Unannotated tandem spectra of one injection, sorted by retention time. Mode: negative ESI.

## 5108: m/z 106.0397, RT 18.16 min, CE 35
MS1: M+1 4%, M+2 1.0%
# mass/charge	int (%)
64.0180	11
65.0133	14
79.0289	1
106.0398	100

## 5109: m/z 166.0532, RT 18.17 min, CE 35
# mass/charge	int (%)
74.9925	4
79.9560	47
80.9638	4
82.0398	2
97.0397	3
124.0506	5
139.0501	2
166.0535	100

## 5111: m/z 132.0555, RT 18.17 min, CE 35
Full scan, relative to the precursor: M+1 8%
# mass/charge	int (%)
64.0180	5
65.0133	15
67.0289	65
74.9925	18
81.0446	18
91.0289	100
93.0001	5
105.0445	27
132.0556	81

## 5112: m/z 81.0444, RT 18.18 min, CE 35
# mass/charge	int (%)
64.0180	6
65.0133	20
66.8983	1
72.9803	1
81.0446	100

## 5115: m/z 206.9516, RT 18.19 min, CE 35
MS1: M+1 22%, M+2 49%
# mass/charge	int (%)
74.9925	1
132.9832	6
206.9517	100

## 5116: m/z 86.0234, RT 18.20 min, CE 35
# mass/charge	int (%)
63.9861	9
75.9273	8
82.9759	8
86.0235	100

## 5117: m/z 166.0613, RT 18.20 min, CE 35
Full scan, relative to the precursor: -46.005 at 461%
# mass/charge	int (%)
65.9972	5
74.9925	9
79.9561	100
80.9639	6
81.0443	6
82.0398	10
83.0236	5
97.0394	12
109.0393	6
122.0319	4
123.0552	7
124.0509	15
139.0504	7

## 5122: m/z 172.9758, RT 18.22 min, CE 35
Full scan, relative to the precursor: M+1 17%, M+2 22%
# mass/charge	int (%)
74.9925	45
90.9700	12
132.0556	8
132.9832	100
146.0349	6
154.9468	5
154.9587	22
172.9759	85

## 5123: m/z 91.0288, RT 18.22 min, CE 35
# mass/charge	int (%)
50.0024	26
52.9582	2
59.9660	3
70.9846	2
74.9895	39
91.0289	100

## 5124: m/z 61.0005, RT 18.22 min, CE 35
# mass/charge	int (%)
60.9918	100

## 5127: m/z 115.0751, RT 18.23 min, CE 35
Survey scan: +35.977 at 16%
# mass/charge	int (%)
59.0127	6
71.0127	5
71.0490	11
73.0395	21
74.9925	44
86.9653	4
97.8526	4
108.1153	4
115.0753	100

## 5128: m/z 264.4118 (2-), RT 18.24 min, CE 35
# mass/charge	int (%)
215.9369	45
216.1628	51
224.9422	57
225.4428	100
225.9422	64
237.9322	69
238.4327	86
238.9323	65
238.9469	51
250.9229	88
251.4224	64
251.9209	71
290.9221	79
308.9329	63

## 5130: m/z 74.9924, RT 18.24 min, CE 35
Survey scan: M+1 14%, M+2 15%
# mass/charge	int (%)
74.9925	100

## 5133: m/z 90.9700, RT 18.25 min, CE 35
# mass/charge	int (%)
50.0024	5
59.9661	1
64.0181	1
74.9895	10
90.9701	100

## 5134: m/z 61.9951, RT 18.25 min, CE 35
# mass/charge	int (%)
60.9919	1
61.9872	100
61.9952	40

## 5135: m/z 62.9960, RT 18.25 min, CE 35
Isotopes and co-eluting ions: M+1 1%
# mass/charge	int (%)
60.9919	1
62.9961	100

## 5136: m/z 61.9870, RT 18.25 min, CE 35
# mass/charge	int (%)
60.9919	1
61.9871	100
61.9952	39

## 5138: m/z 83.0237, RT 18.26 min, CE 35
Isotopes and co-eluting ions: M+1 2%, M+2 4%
# mass/charge	int (%)
56.0003	1
65.0132	2
83.0238	100

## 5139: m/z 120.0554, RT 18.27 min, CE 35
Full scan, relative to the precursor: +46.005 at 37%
# mass/charge	int (%)
59.0686	1
59.0703	1
61.9871	2
63.9902	1
64.0462	1
65.0133	6
65.9974	1
79.0289	4
83.0106	1
93.0082	3
93.0447	1
94.9918	9
105.0322	2
120.0555	100

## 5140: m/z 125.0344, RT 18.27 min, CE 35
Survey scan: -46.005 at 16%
# mass/charge	int (%)
52.0461	17
65.9667	19
65.9972	62
67.0288	42
81.0477	22
86.9241	26
125.0344	100

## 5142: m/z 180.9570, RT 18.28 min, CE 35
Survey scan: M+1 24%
# mass/charge	int (%)
74.9926	100
140.9646	41
158.9752	17

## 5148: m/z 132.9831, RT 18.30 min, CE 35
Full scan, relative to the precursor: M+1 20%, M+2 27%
# mass/charge	int (%)
65.0133	2
67.0288	1
74.9925	8
82.0397	1
91.0289	3
92.0321	1
93.0001	3
105.0446	1
106.0398	2
132.9832	100

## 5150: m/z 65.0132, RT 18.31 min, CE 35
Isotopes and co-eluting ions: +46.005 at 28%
# mass/charge	int (%)
64.0054	2
64.9690	1
65.0133	100

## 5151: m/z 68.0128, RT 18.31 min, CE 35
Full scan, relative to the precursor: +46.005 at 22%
# mass/charge	int (%)
50.0024	40
65.9973	3
68.0129	100

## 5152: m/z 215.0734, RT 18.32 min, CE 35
# mass/charge	int (%)
65.9570	11
66.9648	22
92.0492	3
93.0527	4
138.0384	3
142.9963	3
143.9998	5
144.0078	4
147.0999	9
148.9609	18
149.1155	13
174.9403	4
192.9512	3
215.0735	100

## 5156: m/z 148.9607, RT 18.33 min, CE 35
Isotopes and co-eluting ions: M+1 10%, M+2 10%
# mass/charge	int (%)
74.9925	56
106.0398	4
148.9608	100

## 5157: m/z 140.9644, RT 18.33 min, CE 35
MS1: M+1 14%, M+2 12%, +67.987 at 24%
# mass/charge	int (%)
63.9612	7
74.9925	100

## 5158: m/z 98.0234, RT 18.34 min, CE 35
# mass/charge	int (%)
65.9279	2
69.0479	2
70.0286	4
75.9262	2
75.9305	3
81.0882	2
98.0235	100

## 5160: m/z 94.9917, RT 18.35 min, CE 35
# mass/charge	int (%)
76.9688	100
94.9917	59

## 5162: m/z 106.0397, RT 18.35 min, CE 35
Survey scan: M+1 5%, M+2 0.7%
# mass/charge	int (%)
64.0180	11
65.0133	14
79.0289	1
106.0398	100

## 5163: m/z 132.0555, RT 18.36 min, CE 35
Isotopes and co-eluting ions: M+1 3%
# mass/charge	int (%)
64.0180	6
65.0133	14
67.0289	70
74.9926	16
81.0446	24
90.0164	5
91.0289	100
105.0445	32
132.0556	96

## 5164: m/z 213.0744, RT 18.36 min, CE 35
# mass/charge	int (%)
63.9612	11
64.9690	21
65.9684	2
92.0493	3
93.0526	4
136.0426	3
137.0461	2
141.0005	4
142.0040	5
147.0998	7
148.1122	1
149.1154	12
157.0151	2
213.0778	100

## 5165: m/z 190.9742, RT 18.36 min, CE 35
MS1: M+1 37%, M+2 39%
# mass/charge	int (%)
74.9924	1
76.9900	1
90.9701	2
108.0553	1
132.9833	2
150.9583	2
164.9384	5
172.9636	1
190.9740	100

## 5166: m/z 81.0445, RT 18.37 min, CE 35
# mass/charge	int (%)
64.0181	5
64.0199	1
64.0553	1
65.0133	16
81.0445	100

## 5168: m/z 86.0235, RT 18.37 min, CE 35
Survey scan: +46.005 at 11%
# mass/charge	int (%)
56.7184	5
58.0286	7
63.1636	6
68.3845	6
76.4230	7
83.7038	5
86.0235	100

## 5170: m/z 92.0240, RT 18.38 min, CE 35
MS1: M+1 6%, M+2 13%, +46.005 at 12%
# mass/charge	int (%)
50.0024	7
65.0132	100
92.0241	68

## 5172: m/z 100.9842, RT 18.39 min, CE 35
# mass/charge	int (%)
56.9945	45
58.0286	85
60.9919	22
74.9925	100
75.8783	15
91.8921	14

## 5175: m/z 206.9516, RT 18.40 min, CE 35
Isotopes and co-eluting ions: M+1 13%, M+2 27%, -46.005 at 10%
# mass/charge	int (%)
74.9926	1
132.9832	7
206.9518	100

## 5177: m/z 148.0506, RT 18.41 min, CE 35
# mass/charge	int (%)
65.0133	15
65.9973	5
67.0289	6
74.9925	100
82.0399	4
92.0494	10
105.0446	7
106.0399	19
121.0397	9
146.0963	13
148.0507	54

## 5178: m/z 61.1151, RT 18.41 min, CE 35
# mass/charge	int (%)
60.9918	100

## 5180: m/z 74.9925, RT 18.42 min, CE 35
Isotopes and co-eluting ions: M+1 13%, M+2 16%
# mass/charge	int (%)
74.9925	100

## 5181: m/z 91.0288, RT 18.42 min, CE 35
# mass/charge	int (%)
50.0024	21
59.9660	2
64.0180	7
70.8820	2
74.9895	38
91.0289	100

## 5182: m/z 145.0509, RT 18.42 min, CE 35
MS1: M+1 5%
# mass/charge	int (%)
65.0132	5
77.0132	8
100.9244	6
104.0246	4
118.0399	100
145.0511	45

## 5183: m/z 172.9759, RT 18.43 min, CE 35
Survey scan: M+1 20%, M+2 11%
# mass/charge	int (%)
65.0133	7
74.9925	48
90.9700	14
91.0289	5
106.0398	4
119.0240	5
132.0556	14
132.9832	100
146.0349	11
146.0713	5
154.9472	5
154.9588	29
172.9760	84

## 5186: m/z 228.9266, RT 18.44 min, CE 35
# mass/charge	int (%)
61.9295	7
65.0133	7
74.9925	100
75.9934	11
76.9900	7
113.0427	8
145.0828	6
148.9608	9
188.9397	7
202.9473	29
215.9354	9
215.9439	22
224.9429	43
226.8932	8

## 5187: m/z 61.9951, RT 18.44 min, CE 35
# mass/charge	int (%)
60.9919	1
61.9871	100
61.9952	42

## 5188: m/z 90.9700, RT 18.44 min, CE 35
# mass/charge	int (%)
50.0024	5
64.0180	1
74.9895	9
90.9701	100

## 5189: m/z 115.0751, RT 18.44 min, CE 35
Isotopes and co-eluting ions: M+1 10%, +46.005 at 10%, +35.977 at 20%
# mass/charge	int (%)
59.0126	6
71.0125	8
71.0489	16
73.0394	25
74.9925	62
89.0132	10
97.9300	5
106.1011	5
115.0752	100

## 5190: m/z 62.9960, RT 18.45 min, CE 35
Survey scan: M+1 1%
# mass/charge	int (%)
60.9918	1
62.9961	100

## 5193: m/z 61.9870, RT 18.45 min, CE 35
# mass/charge	int (%)
60.9919	1
61.9871	100
61.9952	41

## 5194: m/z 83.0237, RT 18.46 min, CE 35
# mass/charge	int (%)
56.0004	1
65.0132	2
83.0238	100

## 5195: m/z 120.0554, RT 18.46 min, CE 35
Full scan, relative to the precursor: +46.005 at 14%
# mass/charge	int (%)
56.8995	1
57.9177	1
61.9871	1
65.0133	3
65.9972	1
72.9812	1
75.9677	1
77.0131	1
79.0289	4
93.0081	2
93.0444	1
94.9919	10
105.0320	2
120.0555	100

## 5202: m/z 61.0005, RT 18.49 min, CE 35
# mass/charge	int (%)
60.9918	100

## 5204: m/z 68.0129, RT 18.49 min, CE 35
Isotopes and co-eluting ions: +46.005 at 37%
# mass/charge	int (%)
50.0024	38
65.9973	3
68.0129	100

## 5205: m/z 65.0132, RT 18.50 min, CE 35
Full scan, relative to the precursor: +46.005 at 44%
# mass/charge	int (%)
64.0054	3
64.9690	1
65.0133	100

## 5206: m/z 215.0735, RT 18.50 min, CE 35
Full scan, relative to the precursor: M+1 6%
# mass/charge	int (%)
65.9570	11
66.9648	21
74.9925	3
92.0494	2
93.0527	3
142.9963	3
143.9997	6
144.0081	4
147.0998	10
148.9608	17
149.1155	13
174.9400	4
192.9511	3
215.0736	100

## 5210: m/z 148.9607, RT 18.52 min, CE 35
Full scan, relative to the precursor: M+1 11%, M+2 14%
# mass/charge	int (%)
74.9925	61
148.9608	100

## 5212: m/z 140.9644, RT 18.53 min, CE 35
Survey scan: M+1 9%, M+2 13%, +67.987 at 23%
# mass/charge	int (%)
63.9612	7
74.9925	100

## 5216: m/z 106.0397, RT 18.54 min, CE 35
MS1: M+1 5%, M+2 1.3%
# mass/charge	int (%)
64.0180	10
65.0133	15
79.0289	1
106.0398	100

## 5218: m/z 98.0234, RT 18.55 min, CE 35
# mass/charge	int (%)
66.0085	3
70.0286	4
75.9105	2
80.0240	2
98.0235	100

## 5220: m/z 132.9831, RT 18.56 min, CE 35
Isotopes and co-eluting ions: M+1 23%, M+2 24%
# mass/charge	int (%)
65.0132	2
67.0289	1
74.9925	8
82.0397	1
91.0289	2
93.0001	3
105.0447	1
106.0398	2
132.9832	100

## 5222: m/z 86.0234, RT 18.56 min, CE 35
# mass/charge	int (%)
63.0511	5
66.1647	5
67.3060	6
68.0341	5
73.2654	5
73.2719	5
73.5888	5
83.4110	6
86.0235	100

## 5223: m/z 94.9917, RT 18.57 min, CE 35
# mass/charge	int (%)
76.9688	100
94.9917	67

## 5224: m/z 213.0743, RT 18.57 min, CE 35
# mass/charge	int (%)
63.9612	10
64.9690	20
65.9684	1
92.0492	3
93.0526	3
136.0427	3
137.0463	1
141.0005	4
142.0040	5
147.0998	7
149.1154	12
156.0115	1
157.0152	2
213.0778	100

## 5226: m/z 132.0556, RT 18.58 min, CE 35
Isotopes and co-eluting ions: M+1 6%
# mass/charge	int (%)
64.0179	7
65.0132	14
67.0289	66
74.9925	14
81.0445	17
91.0289	100
93.0001	4
105.0446	29
132.0556	81

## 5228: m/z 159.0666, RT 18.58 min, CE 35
# mass/charge	int (%)
65.0132	41
74.9925	71
76.9900	15
78.9176	100
90.0085	7
91.0289	13
93.0527	15
106.0398	75
118.0400	25
119.0476	14
132.0194	9
132.0556	49
144.0431	7
159.0666	55

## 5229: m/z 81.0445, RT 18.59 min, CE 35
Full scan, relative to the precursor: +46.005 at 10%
# mass/charge	int (%)
52.9863	1
64.0180	5
65.0133	14
68.8843	1
76.1026	1
78.9577	1
81.0445	100

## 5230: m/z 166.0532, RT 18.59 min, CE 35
# mass/charge	int (%)
65.0133	2
74.9925	4
79.9561	49
80.9640	5
81.0447	3
82.0399	4
83.0432	2
90.0088	2
97.0395	6
124.0507	8
125.0348	2
139.0502	2
150.0082	2
166.0536	100

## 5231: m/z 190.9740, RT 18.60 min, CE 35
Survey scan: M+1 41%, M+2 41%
# mass/charge	int (%)
74.9928	1
90.9702	2
132.9832	2
150.9583	2
164.9386	5
172.9637	1
190.9742	100

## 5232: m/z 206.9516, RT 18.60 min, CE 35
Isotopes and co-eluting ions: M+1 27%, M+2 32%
# mass/charge	int (%)
74.9925	1
132.9832	7
188.9410	1
206.9518	100

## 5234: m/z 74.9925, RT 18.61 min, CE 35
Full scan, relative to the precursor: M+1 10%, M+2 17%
# mass/charge	int (%)
74.9925	100

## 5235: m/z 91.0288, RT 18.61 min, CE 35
# mass/charge	int (%)
50.0024	24
54.0608	2
55.9622	2
59.9660	2
64.0180	5
74.9895	31
86.0502	2
91.0289	100

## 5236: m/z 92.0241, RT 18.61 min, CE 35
# mass/charge	int (%)
50.0024	5
65.0132	100
92.0241	65

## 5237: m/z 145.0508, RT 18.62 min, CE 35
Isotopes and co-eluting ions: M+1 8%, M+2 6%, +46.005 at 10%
# mass/charge	int (%)
65.0132	8
77.0133	9
96.0576	4
100.9249	5
118.0399	100
145.0510	38

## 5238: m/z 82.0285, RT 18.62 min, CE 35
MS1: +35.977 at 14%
# mass/charge	int (%)
64.0180	5
65.9972	8
66.0085	7
82.0285	100

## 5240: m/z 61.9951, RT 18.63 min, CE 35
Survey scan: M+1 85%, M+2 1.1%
# mass/charge	int (%)
60.9919	1
61.9871	100
61.9952	40

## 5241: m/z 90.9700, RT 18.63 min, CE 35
# mass/charge	int (%)
50.0024	7
59.9660	1
64.0181	1
65.0135	1
72.0818	1
74.9895	10
90.9701	100

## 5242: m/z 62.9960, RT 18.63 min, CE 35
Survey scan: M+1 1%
# mass/charge	int (%)
62.9961	100

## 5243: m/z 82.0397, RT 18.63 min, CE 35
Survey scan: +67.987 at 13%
# mass/charge	int (%)
54.0064	2
64.0180	9
65.9973	19
66.0085	10
66.0165	3
82.0398	100

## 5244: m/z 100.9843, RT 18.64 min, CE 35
# mass/charge	int (%)
55.0064	12
56.9945	46
58.0286	70
60.9920	30
62.9689	10
63.9537	13
73.0234	13
74.9926	100

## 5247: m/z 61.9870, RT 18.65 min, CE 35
# mass/charge	int (%)
60.9919	1
61.9871	100
61.9952	42

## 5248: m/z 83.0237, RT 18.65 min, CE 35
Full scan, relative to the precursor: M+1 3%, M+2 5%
# mass/charge	int (%)
65.0133	2
65.9973	1
83.0238	100

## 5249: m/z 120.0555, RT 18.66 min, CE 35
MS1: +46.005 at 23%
# mass/charge	int (%)
57.0104	1
65.0132	4
65.9972	2
79.0288	3
93.0080	2
94.9918	12
102.9220	1
105.0322	1
120.0555	100

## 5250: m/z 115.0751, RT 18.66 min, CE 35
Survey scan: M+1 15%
# mass/charge	int (%)
59.0127	7
62.0189	4
71.0125	5
71.0490	15
73.0395	28
74.9925	51
84.0493	4
97.0284	5
108.1350	5
115.0752	100

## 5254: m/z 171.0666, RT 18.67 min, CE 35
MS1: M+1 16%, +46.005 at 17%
# mass/charge	int (%)
74.9925	50
90.9700	12
132.0555	8
132.9832	100
133.9838	4
146.0352	6
154.9469	5
154.9588	27

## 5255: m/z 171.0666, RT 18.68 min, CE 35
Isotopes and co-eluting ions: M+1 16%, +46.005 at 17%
# mass/charge	int (%)
65.0133	49
71.0489	6
81.0446	11
89.0132	32
103.0290	6
105.0447	30
106.0399	6
127.0753	12
129.0448	14
130.0398	27
144.0194	10
144.0558	42
148.9610	13
171.0667	100

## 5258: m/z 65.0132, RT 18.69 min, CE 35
# mass/charge	int (%)
64.0054	2
64.9690	1
65.0133	100

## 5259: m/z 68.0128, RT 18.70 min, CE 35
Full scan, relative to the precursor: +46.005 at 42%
# mass/charge	int (%)
50.0024	38
65.9973	3
68.0129	100

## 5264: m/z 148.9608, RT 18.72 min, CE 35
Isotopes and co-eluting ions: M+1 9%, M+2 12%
# mass/charge	int (%)
74.9925	57
148.9608	100

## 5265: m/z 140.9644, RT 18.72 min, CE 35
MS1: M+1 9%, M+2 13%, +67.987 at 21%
# mass/charge	int (%)
63.9612	5
74.9925	100

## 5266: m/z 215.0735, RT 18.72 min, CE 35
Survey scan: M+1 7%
# mass/charge	int (%)
65.9570	11
66.9648	21
74.9926	3
93.0527	4
138.0384	3
142.9962	3
143.9998	5
144.0077	4
147.0998	9
148.9609	17
149.1155	14
174.9402	5
192.9510	3
215.0736	100

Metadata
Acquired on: Q Exactive
Run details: method: HILIC negative mode DDA; run type: pooled QC; material: Marine particulate matter; chromatography: HILIC; SeQuant ZIC- pHILIC (150 x 2.1mm,5um)
Data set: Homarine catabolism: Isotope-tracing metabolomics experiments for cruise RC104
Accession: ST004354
